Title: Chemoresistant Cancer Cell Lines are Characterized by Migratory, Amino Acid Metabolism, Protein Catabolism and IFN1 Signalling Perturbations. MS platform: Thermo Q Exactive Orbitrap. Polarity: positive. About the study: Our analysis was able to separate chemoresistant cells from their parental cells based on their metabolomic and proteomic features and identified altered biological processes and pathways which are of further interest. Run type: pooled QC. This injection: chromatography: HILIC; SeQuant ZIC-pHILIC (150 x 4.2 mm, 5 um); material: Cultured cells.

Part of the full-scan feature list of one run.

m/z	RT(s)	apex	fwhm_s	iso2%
285.816	373	2.8e6	124	-
138.066	375	8.9e5	12	-
145.005	377	2.6e6	8	-
144.998	378	2.4e6	12	-
144.961	378	2.0e6	13	-
146.996	378	1.2e6	17	-
144.967	379	1.6e6	15	-
144.956	379	9.0e5	8	-
370.753	381	1.5e6	71	-
267.145	381	1.1e6	18	-
144.938	381	9.8e5	11	-
228.179	382	2.5e6	15	-
416.779	383	2.4e6	101	-
414.781	386	3.2e6	95	-
145.002	387	2.4e6	20	-
130.159	390	1.0e6	115	-
144.963	391	1.8e6	14	-
279.159	392	1.0e6	71	-
190.090	395	1.9e6	29	-
167.143	396	2.9e6	34	-
288.253	396	1.9e6	73	-
149.133	396	1.3e6	25	-
558.454	396	9.2e5	29	-
586.485	400	1.8e6	44	-
336.181	401	1.1e6	44	-
259.220	402	1.1e6	21	-
257.149	405	2.0e6	56	-
593.642	409	5.0e6	63	-
400.244	410	2.2e6	53	-
144.961	410	2.0e6	11	-
412.783	411	1.8e6	77	-
145.005	411	1.6e6	5	-
686.569	411	8.8e5	36	-
595.640	412	3.1e6	50	-
682.574	412	2.3e6	47	-
372.750	413	2.3e6	75	-
597.638	413	1.1e6	26	-
680.570	414	2.2e6	28	-
244.190	414	1.7e6	18	-
383.217	414	1.7e6	48	-
684.572	414	1.7e6	36	-
594.643	414	7.9e5	15	-
506.708	415	5.4e6	74	-
419.773	415	1.2e6	24	-
226.180	415	8.0e5	14	-
410.326	416	1.2e6	16	-
773.503	416	1.1e6	27	-
276.728	418	2.0e6	20	-
461.684	418	1.2e6	26	-
144.967	418	1.1e6	8	-
813.683	418	9.0e5	14	-
387.249	419	4.9e6	21	-
145.001	419	1.2e6	7	-
351.752	419	1.0e6	12	-
232.191	419	9.9e5	45	-
341.764	420	3.6e6	18	-
771.505	420	1.1e6	19	-
463.683	420	9.2e5	23	-
450.321	420	8.1e5	8	-
589.645	421	2.4e6	47	-
195.123	421	2.2e6	15	-
508.706	421	1.3e6	60	-
695.127	421	1.2e6	18	-
144.998	421	1.2e6	15	-
464.335	421	1.1e6	5	-
592.645	421	8.6e5	5	-
515.266	421	8.3e5	10	-
351.250	423	2.0e6	10	-
498.401	423	1.9e6	14	-
724.569	423	1.5e6	4	-
113.335	423	1.4e6	9	-
693.130	423	1.0e6	12	-
344.280	423	9.8e5	8	-
272.233	424	3.5e6	6	-
209.165	424	2.9e6	5	-
100.112	424	2.6e6	8	-
461.857	424	1.9e6	5	-
419.056	424	1.3e6	8	-
905.676	424	1.3e6	6	-
421.054	424	1.1e6	7	-
316.285	424	1.1e6	5	-
267.145	424	4.4e6	6	-
326.378	424	1.6e6	6	-
324.866	424	1.1e6	6	-
330.123	424	9.5e5	10	-
240.123	425	4.3e6	5	-
238.107	425	4.0e6	5	-
168.123	425	4.0e6	5	-
325.121	425	2.2e6	5	-
377.045	425	2.0e6	5	-
202.088	425	1.5e6	7	-
144.963	425	1.3e6	15	-
155.118	425	1.1e6	8	-
360.018	426	4.7e6	4	-
362.016	426	2.8e6	3	-
161.071	426	2.6e6	4	-
239.139	426	2.5e6	19	-
227.138	426	2.1e6	8	-
374.171	426	1.3e6	5	-
232.117	426	1.2e6	22	-
227.082	426	8.4e5	6	-
226.107	427	5.4e6	3	-
211.108	427	5.1e6	4	-
190.108	427	5.0e6	5	-
206.139	427	4.3e6	4	-
252.144	427	4.3e6	3	-
277.118	427	4.2e6	5	-
217.107	427	3.6e6	3	-
528.179	427	3.5e6	4	-
243.134	427	3.2e6	4	-
130.086	427	3.1e6	5	-
235.118	427	2.9e6	4	-
236.186	427	2.5e6	4	-
91.054	427	2.3e6	5	-
118.065	427	2.0e6	3	-
380.173	427	2.0e6	6	-
332.331	427	1.9e6	7	-
186.113	427	1.9e6	6	-
203.139	427	1.8e6	4	-
371.266	427	1.8e6	4	-
188.128	427	1.7e6	4	-
654.152	427	1.5e6	4	-
273.091	427	1.5e6	5	-
204.069	427	1.5e6	5	-
174.022	427	1.5e6	4	-
124.053	428	5.1e6	5	-
146.060	428	4.7e6	4	-
150.058	428	4.3e6	4	-
105.034	428	3.9e6	5	-
114.055	428	2.5e6	5	-
393.261	428	2.3e6	5	-
237.134	428	2.0e6	5	-
85.028	428	1.9e6	4	-
526.374	428	1.8e6	4	-
138.055	428	1.8e6	4	-
172.097	428	1.6e6	5	-
176.092	428	1.1e6	14	-
220.109	428	9.1e5	4	-
214.164	428	8.9e5	7	-
187.097	428	8.6e5	14	-
170.117	428	8.6e5	9	-
205.064	429	5.0e6	5	-
599.402	429	3.9e6	27	-
168.090	429	2.9e6	5	-
290.102	429	2.7e6	7	-
247.108	429	2.5e6	5	-
226.004	429	2.0e6	4	-
160.097	429	1.9e6	6	-
97.040	429	1.5e6	5	-
139.098	429	1.3e6	5	-
323.107	429	1.1e6	6	-
199.988	430	1.9e6	5	-
161.092	430	1.7e6	9	-
206.048	430	1.4e6	8	-
235.926	430	1.0e6	15	-
591.644	431	3.2e6	20	-
252.109	431	2.5e6	7	-
680.574	431	1.4e6	10	-
670.899	431	9.3e5	17	-
131.016	432	1.7e6	7	-
144.993	432	1.6e6	7	-
470.105	432	1.2e6	5	-
250.093	432	1.2e6	11	-
146.081	433	1.5e6	8	-
285.090	433	1.1e6	12	-
370.753	433	9.5e5	20	-
276.728	434	1.2e6	25	-
505.712	434	1.0e6	18	-
581.968	434	2.5e6	18	35
180.045	434	2.1e6	15	-
229.118	434	1.7e6	11	-
246.135	434	9.1e5	16	-
580.969	434	8.2e5	19	-
762.591	435	9.8e5	23	-
206.996	435	9.7e5	11	-
197.104	436	1.4e6	14	-
116.071	436	1.1e6	27	-
747.608	436	1.0e6	16	-
1097.999	436	8.3e5	10	-
621.986	437	2.4e6	19	38
224.022	437	1.9e6	14	-
579.969	438	2.5e6	19	-
160.042	438	2.3e6	23	-
519.039	438	1.6e6	13	-
520.042	438	1.5e6	16	-
620.992	438	9.6e5	16	-
518.044	440	2.3e6	14	-
733.556	440	1.2e6	22	-
517.040	441	1.9e6	16	-
478.108	442	2.4e6	17	-
619.988	443	2.2e6	22	-
503.714	443	9.0e5	26	-
508.706	445	8.9e5	21	-
147.076	446	1.5e6	17	-
214.100	446	8.4e5	25	-
196.884	447	2.1e6	14	-
85.028	447	2.1e6	5	-
140.082	447	1.7e6	11	-
233.092	447	1.1e6	13	-
142.086	447	9.2e5	26	-
304.300	448	1.7e6	37	-
412.783	448	1.3e6	35	-
244.264	448	1.1e6	30	-
227.677	448	9.2e5	27	-
195.123	449	8.0e5	17	-
244.154	450	3.4e6	15	-
325.849	452	4.9e6	91	-
85.028	452	2.3e6	5	-
232.192	452	1.4e6	10	-
154.050	452	1.3e6	12	-
238.915	453	1.7e6	19	-
224.058	453	8.3e5	20	-
242.112	454	1.0e6	10	-
248.975	454	9.0e5	12	-
144.102	455	8.2e5	6	-
281.820	455	3.2e6	77	-
139.050	455	2.5e6	15	-
85.028	455	2.3e6	4	-
311.074	455	1.6e6	14	-
146.968	455	1.3e6	23	-
146.990	456	1.5e6	18	-
121.958	456	1.0e6	14	-
131.962	456	9.0e5	13	-
215.035	456	8.7e5	17	-
289.092	458	3.3e6	15	-
232.174	458	2.4e6	17	-
144.967	458	2.2e6	16	-
330.124	458	1.0e6	15	-
246.114	458	9.1e5	22	-
144.935	459	1.3e6	46	-
121.040	459	1.1e6	15	-
370.154	459	1.0e6	14	-
85.028	460	3.4e6	7	-
255.098	460	9.0e5	18	-
170.106	461	2.9e6	5	-
134.081	461	1.1e6	9	-
170.061	462	3.0e6	15	-
286.104	462	1.6e6	15	-
210.899	462	1.5e6	21	-
305.086	462	1.1e6	10	-
396.249	463	4.3e6	13	-
124.076	463	3.5e6	14	-
273.058	463	1.5e6	12	-
324.866	463	1.1e6	17	-
346.145	464	3.4e6	9	-
397.177	464	2.6e6	15	-
454.891	464	2.1e6	12	-
154.061	464	1.3e6	16	-
132.965	464	9.6e5	36	-
196.078	465	4.9e6	14	-
452.893	465	4.9e6	12	-
450.895	465	3.3e6	13	-
144.973	465	2.4e6	27	-
701.492	465	1.7e6	28	-
475.326	465	1.5e6	36	-
180.102	465	1.4e6	9	-
219.080	465	1.4e6	14	-
541.826	465	1.1e6	8	-
170.101	465	3.4e6	13	-
617.405	465	1.6e6	22	-
100.112	465	1.5e6	7	-
195.082	465	1.4e6	12	-
376.102	465	9.7e5	20	-
283.103	466	3.5e6	15	-
637.385	467	3.1e6	22	-
362.965	467	1.5e6	11	-
564.203	467	8.7e5	7	-
212.897	468	1.1e6	36	-
146.985	469	3.3e6	9	-
232.251	469	2.0e6	23	-
331.989	469	1.3e6	23	-
232.174	470	3.5e6	6	-
170.053	470	2.1e6	15	-
103.959	470	1.0e6	8	-
144.102	470	1.0e6	16	-
194.118	470	1.0e6	28	-
377.145	471	3.5e6	15	-
145.002	471	2.4e6	15	-
235.925	471	1.3e6	9	-
102.091	472	1.5e6	10	-
322.827	472	1.2e6	14	-
173.081	473	2.2e6	20	-
276.196	473	2.0e6	93	-
196.064	474	1.2e6	15	-
186.076	474	1.1e6	8	-
351.250	475	9.4e5	5	-
167.081	475	9.3e5	15	-
232.116	476	3.2e6	7	-
102.055	476	2.7e6	12	-
232.199	476	2.5e6	6	-
340.281	476	1.1e6	26	-
399.127	476	9.2e5	6	-
591.644	477	8.7e5	29	-
222.123	478	2.6e6	26	-
284.295	478	8.5e5	35	-
312.130	479	2.6e6	15	-
482.215	479	1.7e6	17	-
370.753	480	8.7e5	19	-
158.081	481	1.8e6	13	-
113.071	481	1.7e6	12	-
283.104	482	3.1e6	15	-
335.106	483	5.3e6	13	-
151.062	483	1.9e6	14	-
144.998	484	2.9e6	28	-
146.996	484	1.4e6	22	-
144.963	485	3.2e6	14	-
146.961	485	1.4e6	12	-
787.601	485	1.4e6	15	-
374.749	485	8.6e5	25	-
156.077	485	8.6e5	39	-
254.102	485	3.7e6	13	-
215.035	485	1.3e6	36	-
330.123	485	1.1e6	37	-
401.943	485	1.1e6	19	-
746.605	485	9.9e5	30	-
369.934	485	8.4e5	14	-
144.994	486	4.5e6	165	-
410.138	486	1.3e6	16	-
162.055	486	1.1e6	14	-
286.017	486	1.0e6	13	-
227.103	486	9.1e5	14	-
189.124	486	8.7e5	25	-
217.107	486	8.3e5	7	-
241.093	487	3.0e6	14	-
145.030	487	1.5e6	28	-
116.071	487	9.5e5	43	-
323.851	488	3.6e6	53	-
244.878	488	1.0e6	36	-
391.284	489	1.2e6	46	-
344.041	489	9.4e5	12	-
399.945	489	9.3e5	17	-
358.918	489	8.3e5	15	-
228.087	490	1.8e6	16	-
146.990	490	1.7e6	43	-
242.792	490	9.0e5	29	-
373.233	491	3.9e6	39	-
141.114	491	2.3e6	91	-
175.119	491	8.2e5	22	-
257.150	495	1.2e6	43	-
242.881	495	9.2e5	28	-
178.086	495	8.5e5	38	-
453.188	495	2.0e6	48	-
160.097	495	1.5e6	35	-
145.979	498	4.1e6	170	-
144.973	498	3.1e6	59	-
164.981	498	1.0e6	74	-
237.108	498	9.8e5	9	-
203.103	499	1.5e6	16	-
276.728	499	1.3e6	28	-
467.196	500	1.3e6	20	-
250.051	500	1.0e6	45	-
146.968	501	1.8e6	68	-
178.053	501	1.7e6	24	-
146.957	501	1.3e6	14	-
154.050	501	1.2e6	11	-
593.642	501	9.3e5	38	-
227.187	501	9.0e5	22	-
145.002	502	4.4e6	13	-
147.000	502	1.9e6	14	-
144.959	502	1.8e6	28	-
269.107	502	1.1e6	15	-
113.035	502	9.9e5	10	-
144.935	503	1.6e6	20	-
480.900	503	8.6e5	12	-
144.966	505	2.8e6	11	-
229.272	505	3.4e6	45	-
150.112	505	1.9e6	23	-
220.154	505	1.1e6	18	-
222.087	505	1.0e6	6	-
306.128	506	3.1e6	17	-
197.129	506	3.0e6	14	-
293.113	506	1.1e6	14	-
244.097	507	2.7e6	16	-
162.076	507	2.4e6	15	-
227.187	507	7.9e5	6	-
440.148	508	1.9e6	19	-
98.024	508	1.1e6	9	-
149.023	508	1.1e6	39	-
260.072	508	8.0e5	10	-
251.077	509	3.9e6	13	-
341.764	509	2.4e6	29	-
257.113	509	2.4e6	13	-
258.074	510	1.6e6	34	-
95.060	510	1.5e6	57	-
137.046	510	1.2e6	11	-
112.087	511	4.0e6	147	-
355.137	511	1.9e6	8	-
132.965	511	1.3e6	79	-
215.139	511	1.3e6	45	-
162.113	511	9.0e5	9	-
243.103	512	2.1e6	39	-
209.103	512	2.1e6	12	-
324.091	512	1.8e6	15	-
433.203	512	1.6e6	14	-
300.204	512	1.4e6	17	-
90.055	513	2.5e6	15	-
239.140	513	8.9e5	35	-
596.207	514	2.0e6	13	-
98.024	514	1.6e6	13	-
265.176	514	1.2e6	18	-
